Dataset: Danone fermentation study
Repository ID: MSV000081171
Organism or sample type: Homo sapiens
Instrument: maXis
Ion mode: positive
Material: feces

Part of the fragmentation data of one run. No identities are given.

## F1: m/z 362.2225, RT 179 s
87.0457 | 101,
89.0598 | 695,
97.0224 | 109,
102.0690 | 371,
105.0343 | 158,
111.0709 | 180,
124.0790 | 319,
133.0877 | 1000,
134.0922 | 319,
143.1050 | 98,
155.0993 | 346,
163.0740 | 869,
164.0806 | 253,
164.1037 | 150,
177.1136 | 471,
199.1205 | 193,
205.9278 | 120,
221.1427 | 158,
243.0951 | 123,
267.0805 | 112,
268.1003 | 185,
268.1243 | 98

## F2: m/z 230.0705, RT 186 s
77.0390 | 10,
95.0484 | 15,
105.0337 | 526,
106.0376 | 94,
145.0182 | 29,
149.0598 | 287,
150.0627 | 245,
151.0647 | 21,
160.9895 | 43,
163.0269 | 69,
179.0015 | 130,
181.0383 | 58,
197.0124 | 168,
198.0147 | 36,
207.0540 | 58,
211.0942 | 14,
212.0993 | 72,
213.1056 | 12,
215.0223 | 321,
216.0239 | 29,
225.0642 | 73,
230.0710 | 1000

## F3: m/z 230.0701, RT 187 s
77.0375 | 15,
95.0458 | 12,
105.0332 | 523,
106.0361 | 110,
117.0020 | 14,
145.0151 | 14,
149.0595 | 254,
150.0626 | 244,
151.0665 | 12,
160.9891 | 71,
163.0282 | 70,
179.0027 | 101,
181.0389 | 37,
197.0122 | 215,
198.0159 | 17,
207.0554 | 85,
211.0928 | 23,
212.0968 | 43,
215.0221 | 361,
216.0234 | 52,
225.0652 | 70,
230.0700 | 1000

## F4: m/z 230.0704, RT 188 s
77.0384 | 54,
95.0479 | 19,
105.0326 | 605,
106.0362 | 99,
117.0012 | 19,
145.0170 | 34,
149.0582 | 232,
150.0628 | 212,
151.0663 | 23,
160.9914 | 65,
163.0279 | 77,
179.0021 | 91,
181.0351 | 55,
197.0130 | 210,
198.0148 | 18,
207.0520 | 75,
211.0970 | 18,
212.1033 | 31,
215.0229 | 337,
216.0257 | 28,
225.0663 | 82,
230.0703 | 1000

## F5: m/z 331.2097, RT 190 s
83.0500 | 26,
105.0337 | 114,
109.0969 | 19,
119.0870 | 27,
146.0171 | 21,
149.0593 | 1000,
150.0635 | 29,
183.1181 | 19,
204.0445 | 21,
207.0481 | 21,
213.0702 | 28,
214.9933 | 27,
230.0703 | 34,
231.0743 | 27,
240.1022 | 38,
254.2347 | 20,
255.1134 | 33,
313.1248 | 21,
315.1378 | 43,
329.1469 | 34,
329.1936 | 96,
331.2095 | 744

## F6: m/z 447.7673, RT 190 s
89.0560 | 223,
124.0793 | 146,
130.0503 | 150,
133.0877 | 565,
146.0882 | 138,
148.1344 | 142,
166.0908 | 235,
177.0872 | 154,
189.1052 | 154,
216.1262 | 150,
233.0441 | 158,
233.0765 | 1000,
234.0831 | 519,
235.0849 | 611,
254.0824 | 154,
275.0791 | 150,
318.0899 | 196,
343.1142 | 154,
395.2027 | 150,
439.2602 | 289,
439.7647 | 215,
445.2893 | 161

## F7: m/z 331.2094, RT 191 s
85.0688 | 19,
105.0322 | 77,
121.0169 | 18,
127.1114 | 18,
143.1083 | 22,
149.0599 | 1000,
150.0624 | 127,
167.0846 | 19,
175.0627 | 21,
182.0763 | 23,
182.0973 | 19,
192.0712 | 19,
215.0777 | 21,
230.0712 | 63,
242.1477 | 18,
301.1136 | 33,
306.2089 | 19,
307.6924 | 19,
315.1182 | 18,
323.1494 | 31,
329.1951 | 101,
331.2087 | 646

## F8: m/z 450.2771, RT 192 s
80.0542 | 186,
89.0600 | 881,
102.0687 | 109,
124.0783 | 132,
131.0729 | 120,
133.0867 | 1000,
134.0907 | 112,
146.0996 | 72,
147.0432 | 99,
155.0991 | 353,
177.1131 | 485,
178.1120 | 171,
184.0961 | 67,
187.1494 | 67,
199.1272 | 159,
219.1196 | 79,
221.1373 | 391,
243.1532 | 84,
251.1603 | 75,
265.1628 | 95,
304.0993 | 69,
447.9174 | 72

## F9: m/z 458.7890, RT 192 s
89.0588 | 560,
133.0853 | 534,
144.0767 | 135,
166.0930 | 118,
168.1042 | 61,
177.1118 | 435,
188.1047 | 156,
221.1363 | 244,
232.0657 | 89,
233.0785 | 453,
234.0665 | 68,
234.0796 | 68,
247.1335 | 94,
249.1463 | 93,
251.1335 | 78,
251.1624 | 1000,
252.1686 | 94,
267.1120 | 76,
309.1824 | 80,
450.2739 | 81,
456.2450 | 73,
457.1503 | 91

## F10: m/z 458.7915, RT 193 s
89.0588 | 353,
124.0728 | 72,
133.0841 | 375,
166.0906 | 212,
177.1147 | 272,
199.1313 | 164,
221.1381 | 250,
230.1608 | 92,
233.0779 | 960,
234.0791 | 76,
243.1520 | 78,
247.0563 | 126,
248.1217 | 86,
251.1611 | 1000,
252.1766 | 120,
261.0414 | 82,
274.0876 | 78,
283.1774 | 80,
456.2085 | 116,
457.0531 | 86,
457.1405 | 156,
457.2372 | 132

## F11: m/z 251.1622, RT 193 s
82.0373 | 49,
95.0908 | 53,
105.0362 | 57,
112.0874 | 47,
125.0938 | 47,
145.0255 | 57,
145.1009 | 57,
157.9302 | 47,
164.0808 | 44,
171.0488 | 45,
184.0769 | 55,
184.1302 | 42,
191.0444 | 62,
198.0152 | 42,
200.2195 | 51,
207.1054 | 42,
226.0893 | 53,
230.0762 | 68,
233.1498 | 44,
247.0608 | 47,
247.0882 | 42,
251.1625 | 1000

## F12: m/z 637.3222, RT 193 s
267.1635 | 72,
269.0675 | 57,
271.1443 | 79,
284.1231 | 57,
285.1546 | 124,
286.1370 | 63,
291.9594 | 66,
321.1664 | 85,
323.1548 | 105,
323.1829 | 82,
324.1895 | 64,
325.1576 | 67,
343.1608 | 372,
344.1751 | 801,
345.1718 | 60,
357.1041 | 74,
469.2527 | 105,
512.2436 | 117,
627.2296 | 63,
633.8461 | 66,
635.2968 | 59,
637.3301 | 1000

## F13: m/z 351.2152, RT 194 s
89.0575 | 40,
125.0619 | 57,
132.9775 | 44,
136.0802 | 74,
160.0600 | 41,
180.0808 | 42,
187.0218 | 45,
195.1364 | 44,
215.0218 | 62,
229.0748 | 42,
235.0891 | 40,
247.1386 | 41,
269.0883 | 41,
271.0749 | 56,
293.1779 | 46,
302.1581 | 49,
309.1662 | 48,
327.1001 | 62,
333.1942 | 90,
335.1859 | 49,
349.1662 | 119,
351.2137 | 1000

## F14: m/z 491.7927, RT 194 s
89.0592 | 1000,
133.0865 | 655,
166.0919 | 319,
177.1118 | 840,
178.1142 | 233,
188.1019 | 626,
199.1277 | 367,
210.1223 | 415,
232.1337 | 367,
233.0710 | 176,
243.1522 | 198,
254.1359 | 339,
276.1584 | 182,
461.2655 | 169,
472.2841 | 275,
475.1913 | 182,
475.2338 | 281,
480.8014 | 278,
481.3048 | 281,
483.2761 | 549,
483.7832 | 361,
490.2555 | 163

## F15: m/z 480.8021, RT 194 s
87.0443 | 100,
89.0605 | 845,
102.0669 | 170,
111.0700 | 80,
124.0798 | 165,
133.0592 | 87,
133.0849 | 1000,
144.0779 | 177,
146.0983 | 102,
147.1178 | 130,
177.1137 | 410,
188.1047 | 105,
210.1216 | 107,
221.1399 | 207,
233.0778 | 92,
239.1490 | 118,
243.1557 | 318,
266.1356 | 103,
460.3043 | 105,
472.2905 | 140,
478.3216 | 115,
479.2506 | 165

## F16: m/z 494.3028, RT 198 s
89.0597 | 600,
128.0679 | 307,
133.0851 | 1000,
146.0942 | 191,
155.1013 | 233,
177.1133 | 866,
188.1030 | 149,
199.1279 | 269,
221.1382 | 206,
233.0771 | 203,
239.1365 | 140,
265.0376 | 125,
265.1378 | 155,
266.1421 | 125,
267.0554 | 128,
283.1730 | 152,
285.1379 | 128,
312.1217 | 125,
337.0918 | 221,
474.3574 | 785,
475.3596 | 307,
491.2545 | 128

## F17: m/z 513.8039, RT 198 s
80.0528 | 184,
87.0440 | 268,
89.0555 | 562,
117.0769 | 228,
126.8447 | 211,
133.0847 | 1000,
177.1073 | 290,
199.0694 | 189,
199.1277 | 215,
221.1394 | 320,
233.0799 | 290,
254.1423 | 193,
276.1558 | 268,
277.1251 | 189,
290.1569 | 211,
342.2002 | 254,
469.2416 | 211,
495.2970 | 290,
496.5577 | 193,
503.3283 | 250,
505.7783 | 237,
513.7977 | 399

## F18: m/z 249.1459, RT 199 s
95.0490 | 35,
99.0450 | 26,
105.0678 | 32,
109.0290 | 32,
129.0504 | 78,
151.0347 | 25,
153.0902 | 21,
153.1275 | 33,
157.0531 | 37,
177.0869 | 39,
186.0469 | 32,
206.0572 | 23,
224.9882 | 40,
225.0427 | 36,
227.0383 | 22,
229.0713 | 21,
231.0958 | 25,
249.1459 | 1000

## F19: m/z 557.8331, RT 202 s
89.0589 | 514,
133.0849 | 958,
144.0756 | 287,
166.0908 | 318,
177.1118 | 602,
210.1145 | 295,
232.1323 | 488,
254.1430 | 181,
259.0880 | 183,
265.1712 | 158,
276.1552 | 323,
295.6958 | 196,
298.1701 | 183,
316.1243 | 165,
371.0792 | 158,
546.8521 | 429,
549.3176 | 656,
549.7711 | 160,
549.8195 | 333,
550.3245 | 240,
555.8580 | 171,
557.8308 | 1000

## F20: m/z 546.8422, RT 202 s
89.0591 | 211,
117.0945 | 30,
120.0820 | 31,
131.0700 | 75,
133.0855 | 120,
134.0876 | 31,
160.0949 | 30,
177.0927 | 29,
177.1148 | 57,
188.1055 | 33,
210.1164 | 48,
221.1372 | 37,
232.1276 | 65,
233.0829 | 82,
234.0804 | 33,
243.1499 | 55,
337.1050 | 1000,
338.1095 | 169,
379.1499 | 26,
450.2948 | 26,
545.2980 | 32,
546.8445 | 37

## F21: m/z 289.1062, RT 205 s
133.0517 | 46,
137.0970 | 41,
144.9651 | 63,
151.0104 | 41,
166.0883 | 94,
176.9538 | 67,
181.0430 | 68,
183.0676 | 58,
197.0973 | 46,
204.0768 | 41,
209.1624 | 55,
213.0950 | 63,
215.0553 | 55,
216.1371 | 56,
220.1836 | 55,
221.0962 | 51,
229.0748 | 41,
231.0642 | 80,
248.0884 | 41,
256.9279 | 50,
277.9418 | 58,
289.1055 | 1000

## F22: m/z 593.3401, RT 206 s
89.0604 | 117,
131.0686 | 48,
133.0845 | 205,
144.0769 | 46,
155.0989 | 55,
166.0859 | 111,
221.1365 | 46,
232.1298 | 48,
254.1446 | 56,
276.1513 | 61,
285.0730 | 45,
285.1568 | 46,
343.1659 | 1000,
344.1723 | 312,
345.1807 | 247,
365.1309 | 61,
466.2388 | 74,
467.2393 | 56,
468.2437 | 110,
469.2484 | 94,
470.2627 | 65,
591.3163 | 594

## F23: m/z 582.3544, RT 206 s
87.0436 | 145,
89.0594 | 372,
102.0676 | 159,
117.0980 | 128,
131.0688 | 203,
133.0845 | 1000,
155.1002 | 191,
175.0939 | 220,
177.1134 | 974,
199.1255 | 461,
208.1323 | 157,
221.1364 | 348,
243.1528 | 338,
265.1651 | 130,
267.1581 | 314,
337.1023 | 278,
338.1013 | 133,
399.1776 | 121,
551.2999 | 118,
579.3439 | 123,
580.2750 | 104,
580.3193 | 116

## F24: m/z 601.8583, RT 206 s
89.0604 | 1000,
90.0641 | 264,
131.0699 | 247,
133.0845 | 775,
177.1136 | 326,
201.1188 | 270,
233.0688 | 348,
254.1427 | 376,
276.1581 | 264,
289.1050 | 832,
290.1050 | 303,
298.1669 | 287,
590.8648 | 365,
591.3865 | 500,
593.3439 | 416,
593.8448 | 787,
594.3532 | 259,
598.3678 | 315,
599.3054 | 259,
599.3833 | 708,
600.1974 | 309,
601.8623 | 960

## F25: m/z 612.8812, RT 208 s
87.0463 | 168,
89.0608 | 637,
124.0783 | 219,
133.0468 | 152,
133.0851 | 1000,
134.0884 | 168,
155.0693 | 137,
161.0590 | 165,
177.1109 | 442,
221.1390 | 534,
283.1737 | 247,
366.1539 | 277,
366.2758 | 140,
441.2957 | 137,
469.2151 | 131,
490.2277 | 162,
491.2367 | 186,
593.3339 | 229,
610.3385 | 168,
610.3922 | 165,
611.3207 | 168,
612.8875 | 265

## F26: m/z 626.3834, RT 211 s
87.0423 | 309,
89.0585 | 125,
124.0848 | 146,
133.0847 | 153,
177.1109 | 160,
180.1015 | 177,
222.1273 | 146,
265.1662 | 146,
267.1645 | 118,
321.1671 | 128,
333.1635 | 156,
337.1050 | 132,
339.1104 | 125,
343.1669 | 281,
344.1734 | 583,
367.1777 | 122,
468.2485 | 1000,
500.2226 | 170,
529.2490 | 146,
593.3391 | 365,
594.3516 | 153,
624.0592 | 177

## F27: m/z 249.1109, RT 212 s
81.0329 | 173,
99.0809 | 252,
110.0573 | 158,
121.1107 | 220,
129.0494 | 165,
161.0932 | 158,
178.9970 | 323,
187.1476 | 228,
203.1440 | 134,
205.1667 | 205,
215.0199 | 158,
219.0961 | 220,
221.0434 | 158,
227.8851 | 173,
245.0726 | 126,
249.1116 | 1000

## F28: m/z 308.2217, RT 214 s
122.0595 | 30,
125.0953 | 44,
136.0737 | 65,
137.0838 | 31,
150.0885 | 41,
165.0586 | 31,
165.1253 | 36,
177.9491 | 30,
179.1286 | 47,
180.1363 | 64,
206.2095 | 31,
213.9724 | 32,
273.1820 | 43,
277.1782 | 32,
279.1382 | 36,
290.0619 | 38,
290.2097 | 225,
291.1549 | 33,
291.1896 | 33,
291.2163 | 57,
305.1619 | 31,
308.2200 | 1000

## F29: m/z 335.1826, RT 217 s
85.1000 | 37,
93.0709 | 36,
105.0346 | 50,
107.0377 | 34,
107.0536 | 49,
107.9598 | 35,
135.0809 | 42,
149.0587 | 248,
150.0625 | 117,
175.1149 | 39,
197.1571 | 37,
210.1049 | 57,
217.1574 | 34,
261.1211 | 37,
262.0419 | 35,
269.9580 | 36,
292.0867 | 46,
299.1835 | 37,
303.0933 | 51,
324.1442 | 39,
333.1745 | 104,
335.1856 | 1000

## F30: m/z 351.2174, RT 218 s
89.0591 | 27,
123.0423 | 22,
137.0993 | 24,
149.0995 | 47,
167.0677 | 28,
190.1111 | 28,
205.1419 | 26,
211.1331 | 27,
232.0596 | 35,
249.1315 | 31,
251.1287 | 33,
277.2227 | 24,
282.1229 | 30,
286.8263 | 29,
311.0695 | 24,
315.1551 | 27,
320.0491 | 39,
326.1143 | 25,
334.1957 | 23,
349.1658 | 102,
349.1967 | 176,
351.2139 | 1000

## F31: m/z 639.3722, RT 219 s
126.0906 | 105,
131.0822 | 111,
271.1095 | 97,
271.1450 | 95,
285.1570 | 245,
299.1399 | 126,
301.1508 | 111,
302.1672 | 123,
335.1989 | 89,
337.1023 | 281,
341.1412 | 85,
343.1671 | 150,
344.1713 | 494,
358.1523 | 89,
365.1352 | 87,
468.2487 | 842,
469.2512 | 148,
591.3152 | 158,
592.3219 | 126,
593.3311 | 889,
594.3305 | 346,
639.3786 | 1000

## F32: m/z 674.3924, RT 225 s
126.0904 | 28,
180.1001 | 29,
257.1287 | 68,
291.1760 | 25,
292.1729 | 25,
318.0937 | 29,
337.0739 | 24,
337.1037 | 49,
343.1661 | 99,
349.2165 | 27,
362.1863 | 36,
363.1779 | 32,
365.1341 | 68,
365.2109 | 27,
423.2135 | 99,
424.2265 | 198,
427.2462 | 31,
515.7212 | 46,
549.3080 | 287,
550.3065 | 50,
672.3771 | 85,
674.3936 | 1000

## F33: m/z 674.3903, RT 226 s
133.0809 | 29,
197.1018 | 41,
257.1284 | 144,
290.1643 | 40,
335.1812 | 30,
337.1070 | 83,
343.1664 | 90,
344.1891 | 32,
365.1335 | 164,
394.2249 | 38,
422.2075 | 41,
423.2141 | 52,
424.2220 | 161,
425.2313 | 45,
451.1446 | 33,
549.3062 | 164,
550.3175 | 86,
573.6870 | 36,
671.2869 | 29,
672.3434 | 32,
672.3818 | 46,
674.3903 | 1000

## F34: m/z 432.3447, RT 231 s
103.0402 | 22,
112.0733 | 62,
124.1125 | 49,
140.1095 | 33,
141.9922 | 22,
161.1347 | 95,
162.1340 | 25,
188.1558 | 22,
202.1194 | 26,
227.1227 | 24,
233.0814 | 36,
259.1538 | 22,
287.0197 | 21,
392.2087 | 22,
414.2632 | 26,
414.2953 | 49,
414.3377 | 1000,
415.3370 | 251,
416.3416 | 38,
430.2606 | 32,
430.3284 | 49,
432.3501 | 110

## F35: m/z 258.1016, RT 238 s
105.0330 | 235,
106.0360 | 61,
117.0907 | 58,
118.0937 | 40,
145.0703 | 40,
160.9921 | 92,
163.0767 | 280,
164.0783 | 257,
165.0823 | 32,
166.0557 | 36,
179.0030 | 156,
191.0581 | 61,
197.0134 | 385,
197.0829 | 231,
198.0162 | 34,
206.0892 | 161,
209.0685 | 42,
215.0229 | 533,
233.0344 | 38,
240.1303 | 71,
255.0545 | 26,
258.1019 | 1000

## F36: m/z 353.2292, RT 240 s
119.0861 | 45,
126.1287 | 45,
144.0878 | 59,
149.0609 | 49,
183.7872 | 45,
208.1707 | 42,
209.0649 | 37,
221.1305 | 42,
223.1381 | 36,
229.9837 | 37,
233.1042 | 41,
236.1109 | 42,
250.0841 | 63,
255.1493 | 37,
256.8860 | 38,
287.1241 | 72,
295.1603 | 51,
298.0940 | 38,
305.1281 | 101,
318.2493 | 42,
351.2090 | 87,
353.2313 | 1000

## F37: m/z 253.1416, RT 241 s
78.9994 | 44,
95.0863 | 42,
97.0688 | 51,
105.0321 | 262,
109.0604 | 33,
115.0727 | 130,
131.0819 | 47,
154.9418 | 41,
157.0489 | 37,
163.0752 | 1000,
165.0504 | 47,
169.1233 | 31,
197.0097 | 47,
202.1053 | 50,
206.9929 | 37,
212.0795 | 30,
213.0843 | 35,
215.0215 | 40,
216.0273 | 72,
237.1108 | 147,
243.1060 | 54,
253.1407 | 794

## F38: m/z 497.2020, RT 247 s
117.0701 | 16,
119.0885 | 11,
133.0999 | 17,
160.9171 | 12,
172.1072 | 11,
175.1128 | 15,
259.0938 | 1000,
260.0982 | 176,
261.1097 | 506,
262.1138 | 37,
286.0652 | 10,
313.1742 | 10,
377.1544 | 16,
389.1541 | 11,
391.0331 | 17,
413.1229 | 12,
426.8622 | 11,
437.1772 | 34,
495.2146 | 11,
497.1998 | 105

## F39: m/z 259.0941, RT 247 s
137.0556 | 8,
259.0946 | 1000

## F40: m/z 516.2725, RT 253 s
124.0864 | 96,
149.0563 | 143,
162.1117 | 1000,
164.0764 | 102,
217.2004 | 102,
247.0607 | 92,
261.1046 | 256,
277.1725 | 92,
279.1242 | 92,
315.2522 | 92,
326.6642 | 102,
356.2052 | 119,
365.1413 | 92,
397.2018 | 130,
399.1587 | 99,
427.0606 | 136,
445.0969 | 96,
461.3047 | 106,
470.9550 | 92,
471.2091 | 154,
495.2603 | 116,
516.2719 | 215

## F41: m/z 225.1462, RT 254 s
81.0339 | 80,
139.1138 | 50,
140.1155 | 60,
142.0821 | 48,
145.9878 | 50,
151.1069 | 52,
155.9737 | 56,
160.9973 | 62,
167.0378 | 68,
172.9526 | 54,
177.0497 | 58,
183.1018 | 56,
189.1297 | 52,
190.9642 | 54,
191.0941 | 52,
194.0368 | 62,
202.1073 | 142,
207.1167 | 62,
208.8663 | 60,
209.1472 | 54,
211.1091 | 66,
225.1477 | 1000

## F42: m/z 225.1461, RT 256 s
99.0409 | 85,
123.0824 | 102,
133.0976 | 115,
135.0414 | 78,
139.0782 | 81,
139.1127 | 156,
145.0192 | 166,
149.0969 | 108,
154.9467 | 78,
161.0988 | 88,
167.0763 | 108,
171.0340 | 75,
172.9518 | 78,
180.0078 | 98,
191.0260 | 75,
193.0958 | 78,
201.9852 | 92,
206.1460 | 112,
207.1362 | 122,
211.1124 | 176,
214.1121 | 98,
225.1467 | 1000

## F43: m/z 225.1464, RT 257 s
99.0316 | 57,
105.0332 | 54,
109.1038 | 51,
111.1176 | 70,
147.1151 | 59,
152.0624 | 84,
157.0058 | 81,
165.1230 | 62,
179.0392 | 62,
179.9546 | 57,
191.1397 | 68,
193.0903 | 95,
194.1063 | 54,
202.1050 | 92,
207.1414 | 141,
208.0294 | 81,
209.0092 | 57,
209.1424 | 68,
210.0127 | 62,
211.1141 | 200,
223.0636 | 59,
225.1497 | 1000

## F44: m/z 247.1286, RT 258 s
105.0317 | 750,
115.1099 | 639,
135.1125 | 695,
136.9304 | 611,
164.1157 | 778,
177.0036 | 500,
179.0493 | 861,
190.9596 | 750,
191.0677 | 889,
195.0201 | 861,
215.0242 | 806,
229.0775 | 472,
231.0972 | 695,
237.1335 | 1000,
241.0705 | 445,
243.0000 | 445

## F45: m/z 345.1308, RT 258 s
105.0318 | 276,
106.0360 | 55,
125.0944 | 64,
127.0767 | 58,
135.0425 | 131,
136.0822 | 71,
149.0592 | 115,
150.1294 | 57,
155.1074 | 75,
157.1276 | 73,
163.0757 | 1000,
164.0767 | 88,
179.0712 | 286,
183.1480 | 58,
195.0789 | 77,
244.9618 | 53,
245.1164 | 51,
252.1350 | 51,
258.1029 | 62,
273.1814 | 84,
291.1895 | 57,
345.1344 | 821

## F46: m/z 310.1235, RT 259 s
100.0220 | 494,
105.0343 | 59,
116.0179 | 290,
117.0174 | 43,
118.0311 | 369,
151.1118 | 39,
166.9565 | 1000,
168.9529 | 40,
173.1204 | 62,
184.9684 | 82,
195.1133 | 39,
198.0002 | 129,
205.1272 | 56,
223.0186 | 179,
235.0868 | 45,
254.0603 | 217,
255.0661 | 55,
272.1500 | 40,
279.0850 | 71,
284.0583 | 40,
293.2137 | 73,
310.1227 | 262

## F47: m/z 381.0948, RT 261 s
99.0805 | 56,
101.0630 | 63,
143.0903 | 57,
143.1051 | 56,
149.0599 | 83,
155.0881 | 50,
163.1494 | 84,
227.0909 | 54,
233.0825 | 52,
235.2377 | 93,
241.0569 | 54,
251.1348 | 65,
255.0550 | 66,
295.1188 | 61,
324.1212 | 63,
334.1414 | 59,
345.2138 | 77,
365.1794 | 72,
371.7201 | 57,
376.1669 | 54,
379.2057 | 149,
381.0912 | 1000

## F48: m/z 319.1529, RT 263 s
85.0987 | 56,
117.0671 | 66,
118.0191 | 62,
122.9741 | 70,
134.0581 | 56,
151.0669 | 76,
155.0858 | 60,
179.0712 | 62,
180.1036 | 64,
198.9880 | 60,
207.1513 | 56,
214.0961 | 58,
234.0928 | 74,
247.1452 | 74,
249.8760 | 76,
261.1077 | 83,
282.2833 | 58,
285.0784 | 91,
288.1591 | 66,
300.1103 | 138,
314.8969 | 70,
319.1518 | 1000

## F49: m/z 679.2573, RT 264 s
83.0505 | 53,
109.0658 | 41,
259.0818 | 38,
336.8658 | 46,
337.1069 | 425,
338.1093 | 114,
351.2093 | 73,
363.1761 | 39,
364.7219 | 40,
364.8205 | 47,
365.1355 | 1000,
366.1349 | 215,
367.1135 | 47,
376.1292 | 39,
385.1900 | 62,
386.1956 | 41,
438.5381 | 40,
469.5442 | 68,
520.8267 | 53,
576.5666 | 39,
585.5098 | 43,
672.4045 | 41

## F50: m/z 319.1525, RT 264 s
117.0744 | 73,
119.0820 | 57,
123.0463 | 66,
136.1026 | 85,
147.0806 | 52,
149.0637 | 95,
150.0641 | 175,
151.0626 | 71,
152.0730 | 64,
197.1095 | 71,
228.0828 | 52,
243.1705 | 64,
249.0873 | 83,
257.1116 | 73,
259.1428 | 62,
263.1621 | 66,
272.0847 | 62,
274.0885 | 66,
291.1555 | 59,
294.0041 | 71,
298.9812 | 66,
319.1541 | 1000

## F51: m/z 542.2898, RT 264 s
85.0672 | 21,
101.0746 | 20,
111.0700 | 20,
118.9822 | 32,
162.0810 | 33,
162.1127 | 1000,
163.1172 | 113,
201.1589 | 26,
237.8240 | 22,
279.1549 | 20,
303.1595 | 21,
325.1425 | 19,
337.1042 | 50,
339.1766 | 54,
379.7297 | 20,
382.1890 | 20,
470.9870 | 23,
483.2115 | 48,
484.2231 | 22,
495.6765 | 20,
539.2440 | 22,
542.2864 | 191

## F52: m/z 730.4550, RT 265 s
162.0999 | 34,
195.1162 | 31,
215.1090 | 31,
246.1562 | 38,
287.1650 | 32,
295.0845 | 33,
313.1875 | 78,
337.1082 | 50,
353.1479 | 32,
386.7242 | 40,
414.2449 | 38,
421.2603 | 36,
479.2779 | 35,
480.2849 | 229,
548.0149 | 34,
605.3696 | 225,
606.3708 | 93,
686.3661 | 35,
727.3455 | 39,
728.3888 | 36,
728.4420 | 70,
730.4534 | 1000

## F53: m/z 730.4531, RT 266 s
119.1194 | 31,
177.0519 | 34,
266.1593 | 41,
313.1852 | 127,
314.1935 | 39,
343.1668 | 33,
344.1656 | 33,
350.1860 | 32,
359.2030 | 32,
390.2352 | 33,
391.2433 | 35,
419.2511 | 33,
478.2698 | 32,
479.2800 | 84,
480.2901 | 270,
481.2834 | 38,
545.3435 | 33,
601.1949 | 44,
605.3672 | 206,
606.3727 | 106,
728.4323 | 233,
730.4535 | 1000

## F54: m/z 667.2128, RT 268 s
126.0581 | 31,
133.0910 | 34,
180.0967 | 24,
200.1176 | 25,
262.1145 | 30,
337.1026 | 469,
338.1047 | 64,
351.1891 | 26,
352.0050 | 35,
353.0274 | 24,
353.1008 | 1000,
353.1497 | 27,
353.2300 | 42,
354.0998 | 213,
355.1014 | 50,
402.7238 | 24,
531.2206 | 27,
609.2493 | 45,
623.0089 | 31,
634.3254 | 35,
665.2891 | 27,
665.3365 | 50

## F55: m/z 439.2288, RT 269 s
85.0623 | 65,
109.0275 | 68,
117.0912 | 61,
144.0734 | 57,
159.1141 | 55,
191.1024 | 104,
201.1272 | 105,
293.1669 | 92,
330.1752 | 83,
334.0926 | 55,
335.2076 | 61,
382.2275 | 61,
397.2721 | 120,
400.0881 | 67,
415.1353 | 59,
418.1139 | 92,
419.2004 | 67,
421.2484 | 92,
437.1564 | 70,
437.2630 | 109,
437.2857 | 137,
439.2288 | 1000

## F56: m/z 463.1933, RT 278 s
104.0487 | 21,
133.1077 | 21,
163.0745 | 28,
215.0339 | 24,
223.0900 | 20,
233.0818 | 48,
243.0893 | 26,
260.2436 | 20,
261.1465 | 20,
267.1522 | 21,
269.1577 | 24,
283.1128 | 24,
313.1789 | 21,
332.1841 | 23,
347.0702 | 21,
347.1132 | 120,
348.1111 | 31,
373.2117 | 25,
415.1467 | 21,
461.2164 | 28,
461.2815 | 36,
463.1944 | 1000

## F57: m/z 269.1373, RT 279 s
81.0697 | 68,
83.0840 | 81,
85.0660 | 61,
116.1117 | 88,
121.0998 | 68,
125.1365 | 75,
130.0655 | 105,
167.1109 | 61,
189.0853 | 75,
191.1235 | 75,
192.1944 | 122,
193.1096 | 81,
194.1133 | 61,
197.1002 | 115,
207.1429 | 85,
209.0576 | 64,
219.0779 | 78,
225.1541 | 81,
229.1422 | 75,
251.1284 | 75,
253.1896 | 183,
269.1350 | 1000

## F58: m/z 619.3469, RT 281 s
148.0730 | 169,
149.0817 | 86,
155.0800 | 114,
171.1060 | 114,
177.1151 | 86,
180.1026 | 261,
202.0814 | 781,
261.0802 | 105,
306.2295 | 90,
315.1708 | 1000,
316.1764 | 180,
327.1629 | 160,
329.2132 | 96,
337.1101 | 178,
375.0518 | 175,
377.2325 | 92,
494.2804 | 86,
582.3379 | 105,
609.9680 | 88,
616.1923 | 105,
617.3140 | 94,
619.3411 | 917

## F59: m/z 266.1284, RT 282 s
89.0277 | 265,
91.0272 | 271,
105.0324 | 271,
108.0496 | 193,
114.0081 | 204,
140.0068 | 370,
153.9996 | 221,
154.1488 | 221,
163.0084 | 437,
175.0692 | 199,
182.0365 | 680,
201.0489 | 298,
203.0576 | 193,
210.0686 | 1000,
219.0529 | 668,
221.0435 | 182,
225.0689 | 243,
237.0618 | 337,
238.0962 | 735,
247.0496 | 354,
247.1508 | 254,
249.1471 | 238

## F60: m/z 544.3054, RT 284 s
102.0900 | 32,
103.0377 | 35,
162.1125 | 1000,
163.1217 | 83,
229.0792 | 36,
233.0785 | 108,
239.1382 | 55,
261.1071 | 59,
337.0638 | 51,
337.1068 | 139,
338.1085 | 44,
343.1920 | 32,
383.2036 | 32,
385.2185 | 52,
465.7081 | 37,
485.2275 | 138,
507.5034 | 48,
511.3247 | 55,
523.3030 | 39,
541.5163 | 41,
542.3449 | 41,
544.3050 | 256

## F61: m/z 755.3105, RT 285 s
79.0569 | 30,
131.0813 | 33,
140.1122 | 33,
161.0969 | 32,
167.0853 | 49,
169.1023 | 48,
195.1143 | 30,
196.1235 | 42,
208.1003 | 40,
253.1584 | 137,
271.1641 | 42,
313.1777 | 45,
365.1339 | 161,
575.2446 | 34,
595.3687 | 33,
635.2678 | 189,
636.2687 | 43,
695.2979 | 279,
696.2988 | 130,
697.2940 | 50,
753.4230 | 41,
755.3060 | 1000

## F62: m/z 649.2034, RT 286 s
133.0445 | 16,
149.0569 | 32,
149.0971 | 18,
261.1084 | 24,
301.0309 | 26,
315.1245 | 17,
316.1368 | 16,
321.0945 | 16,
335.0905 | 354,
335.2231 | 21,
336.0928 | 86,
337.1037 | 1000,
338.1082 | 215,
338.1986 | 18,
347.1764 | 16,
355.1432 | 17,
371.2217 | 16,
379.2323 | 15,
451.0404 | 21,
467.2307 | 18,
631.6771 | 16,
646.3185 | 16

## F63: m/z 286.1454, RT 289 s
83.0814 | 49,
100.0470 | 47,
107.0658 | 59,
115.0534 | 105,
117.0725 | 59,
129.0721 | 56,
135.0443 | 91,
135.1196 | 49,
137.1007 | 70,
150.1193 | 58,
167.1137 | 84,
168.1085 | 58,
171.0436 | 143,
182.0755 | 52,
191.0926 | 45,
201.0566 | 454,
201.0931 | 44,
203.1810 | 45,
221.0519 | 68,
221.1910 | 59,
262.9776 | 66,
286.1412 | 1000
